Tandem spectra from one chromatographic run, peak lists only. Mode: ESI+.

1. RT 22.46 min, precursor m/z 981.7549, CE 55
441.823 999
569.420 929
159.459 841
136.773 823
98.955 768
318.580 758
72.435 699

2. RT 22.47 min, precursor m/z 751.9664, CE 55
224.324 999
328.667 801
106.752 780
63.433 745
134.403 744
203.522 736
197.881 719
167.401 687
63.936 666
58.397 643
65.664 637

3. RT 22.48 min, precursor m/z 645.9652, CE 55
426.720 999
341.216 985
181.912 846
88.971 835
70.009 827
117.910 799
51.010 761

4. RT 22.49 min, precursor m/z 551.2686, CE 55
376.998 999
164.213 853
107.367 839
83.213 832
137.416 809
75.157 786
57.481 784
51.840 658
51.163 639

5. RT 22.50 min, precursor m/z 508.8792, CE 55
94.047 999
144.846 894
53.968 852
58.032 833
52.901 805

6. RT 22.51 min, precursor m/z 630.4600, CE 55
131.978 999
65.011 870
83.022 864
51.924 709

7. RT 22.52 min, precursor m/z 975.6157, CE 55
393.289 999
463.806 864
222.117 784
78.996 767

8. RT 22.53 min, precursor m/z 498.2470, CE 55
185.969 999
76.480 989
113.036 906
66.752 876
102.875 845
52.445 690

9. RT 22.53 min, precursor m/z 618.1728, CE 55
213.380 999
171.751 852
302.343 835
107.015 832
212.729 779
110.759 770
127.046 758
57.677 756
81.754 717

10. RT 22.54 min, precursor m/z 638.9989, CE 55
82.680 999
271.062 993
103.207 973
100.995 931
206.274 931
111.791 820

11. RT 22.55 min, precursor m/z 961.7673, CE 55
471.436 999
731.825 977
365.833 942
219.249 939
350.758 845
139.070 819

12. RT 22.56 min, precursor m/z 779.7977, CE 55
647.960 999
657.556 948
138.919 879
100.881 801

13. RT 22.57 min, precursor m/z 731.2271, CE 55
209.087 999
342.677 819
466.188 769
209.932 733
307.927 701
68.083 612

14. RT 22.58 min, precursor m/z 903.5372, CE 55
251.857 999
436.932 972
173.052 785
74.975 732

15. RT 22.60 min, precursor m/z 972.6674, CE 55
835.818 999
499.594 996
565.493 879
312.957 857
157.203 798
262.045 730

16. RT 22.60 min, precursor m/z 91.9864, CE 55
71.433 999
62.130 919
56.499 791

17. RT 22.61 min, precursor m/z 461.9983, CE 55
160.771 999
92.481 985
283.813 950
404.556 947
98.134 943
204.725 938
51.444 861
65.441 840
96.221 840
67.031 803
51.761 778

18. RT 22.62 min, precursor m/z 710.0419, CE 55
57.700 999
198.327 925
156.915 845
166.772 826
54.245 721
50.632 650

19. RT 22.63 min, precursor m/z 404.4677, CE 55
149.776 999
78.853 935
108.773 852
61.480 718

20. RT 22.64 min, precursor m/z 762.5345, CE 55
376.404 999
528.533 930
227.042 927
681.494 922
165.055 900
68.000 787

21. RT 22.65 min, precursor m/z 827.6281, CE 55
585.869 999
457.843 941
406.447 917
81.441 895
104.320 860
119.450 769

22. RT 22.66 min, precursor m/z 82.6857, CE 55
74.572 999
66.892 963

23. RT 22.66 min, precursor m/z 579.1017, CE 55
535.060 999
82.122 941
82.025 941
205.318 914
58.517 823
82.784 819
55.915 818
72.484 749

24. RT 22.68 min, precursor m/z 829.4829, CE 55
120.516 999
185.397 959
74.052 905
122.457 879

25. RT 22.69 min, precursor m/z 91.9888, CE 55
72.051 999
66.985 949
85.036 853
66.989 808

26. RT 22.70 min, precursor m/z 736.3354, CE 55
472.685 999
56.998 968
299.760 890
74.980 718

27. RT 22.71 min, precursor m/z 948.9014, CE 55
633.857 999
72.086 915
661.553 915
146.068 907
477.756 902
671.062 898
121.013 851
334.905 798
128.020 755

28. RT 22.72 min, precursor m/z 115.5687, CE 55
80.920 999
113.056 959
75.631 959
63.455 875
53.387 823
51.445 788

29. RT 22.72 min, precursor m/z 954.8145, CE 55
211.220 999
488.525 859
442.375 811
164.127 749

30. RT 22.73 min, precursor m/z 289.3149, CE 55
122.721 999
85.615 955
53.002 921
65.844 877
60.037 845
55.937 787

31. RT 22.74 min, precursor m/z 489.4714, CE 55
421.818 999
314.309 894
290.801 876
83.893 765
71.999 686
65.071 664

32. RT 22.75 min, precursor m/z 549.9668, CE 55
517.791 999
179.118 927
182.787 771
432.343 758
108.112 703

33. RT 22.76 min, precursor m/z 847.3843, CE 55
683.484 999
77.410 850
105.755 828
194.436 810
126.119 788
59.838 661

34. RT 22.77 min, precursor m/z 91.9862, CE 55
50.446 999
73.022 959
56.855 923
51.282 799

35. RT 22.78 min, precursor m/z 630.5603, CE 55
137.597 999
179.535 831
116.294 818
70.446 817
91.415 775
102.738 772
69.414 719
53.645 714
61.437 688

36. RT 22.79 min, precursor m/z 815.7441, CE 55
182.932 999
751.395 967
149.081 956
352.726 950
292.891 889
188.073 797

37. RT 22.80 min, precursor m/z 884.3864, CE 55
445.815 999
202.896 783
581.330 718
230.934 694
100.866 651

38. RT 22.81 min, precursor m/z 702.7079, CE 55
267.878 999
66.070 964
72.887 895
68.082 877

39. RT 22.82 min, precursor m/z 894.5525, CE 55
454.073 999
642.130 889
608.036 859
248.077 777

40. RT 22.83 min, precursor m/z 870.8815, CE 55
87.011 999
142.555 997
62.585 933
387.401 914
132.522 887
289.314 873
80.475 792
63.421 779
78.289 770
99.793 723

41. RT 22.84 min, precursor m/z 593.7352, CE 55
183.406 999
120.982 888
232.371 790
94.160 785
106.486 773
53.891 749
104.181 732

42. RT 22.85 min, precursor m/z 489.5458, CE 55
341.909 999
163.011 817
135.126 802
76.892 763
54.085 735

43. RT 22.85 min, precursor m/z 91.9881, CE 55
63.525 999
69.685 850
75.073 838
60.945 833
54.306 829

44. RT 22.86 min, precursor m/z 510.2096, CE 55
176.089 999
497.024 908
468.101 864
291.248 779
214.840 745
65.021 699

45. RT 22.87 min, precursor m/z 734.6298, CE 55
348.762 999
235.268 926
383.863 893
564.448 876
291.078 854
167.122 832

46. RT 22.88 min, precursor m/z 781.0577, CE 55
457.428 999
764.242 917
88.013 846
93.087 794
253.110 753
345.960 753
75.963 726
260.926 703
71.006 653

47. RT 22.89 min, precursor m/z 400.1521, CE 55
300.299 999
126.879 879
54.898 862
79.896 860
73.898 801
55.023 768

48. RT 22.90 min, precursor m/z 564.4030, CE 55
179.755 999
242.119 946
61.048 933
54.744 899
112.854 896
66.833 850
70.869 849
57.470 791

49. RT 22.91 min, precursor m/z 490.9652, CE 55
183.073 999
456.339 863
323.387 812
87.321 788
68.193 777
51.703 672
68.594 658
66.422 595

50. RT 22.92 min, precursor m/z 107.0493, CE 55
59.380 999
79.897 906
62.678 839
67.390 803
51.348 780

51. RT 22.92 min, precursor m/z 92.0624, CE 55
74.516 999
78.416 958
82.516 932
59.545 802

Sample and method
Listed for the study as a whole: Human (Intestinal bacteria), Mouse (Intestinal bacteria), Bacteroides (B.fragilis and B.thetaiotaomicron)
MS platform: Thermo Q-Exactive HF
Sample: treatment: 13C-labelled inulin tracer; time: 24 h; method: Fmoc-derivatization-LC-HRMS; material: microbial cells; sample source: mouse feces
Title: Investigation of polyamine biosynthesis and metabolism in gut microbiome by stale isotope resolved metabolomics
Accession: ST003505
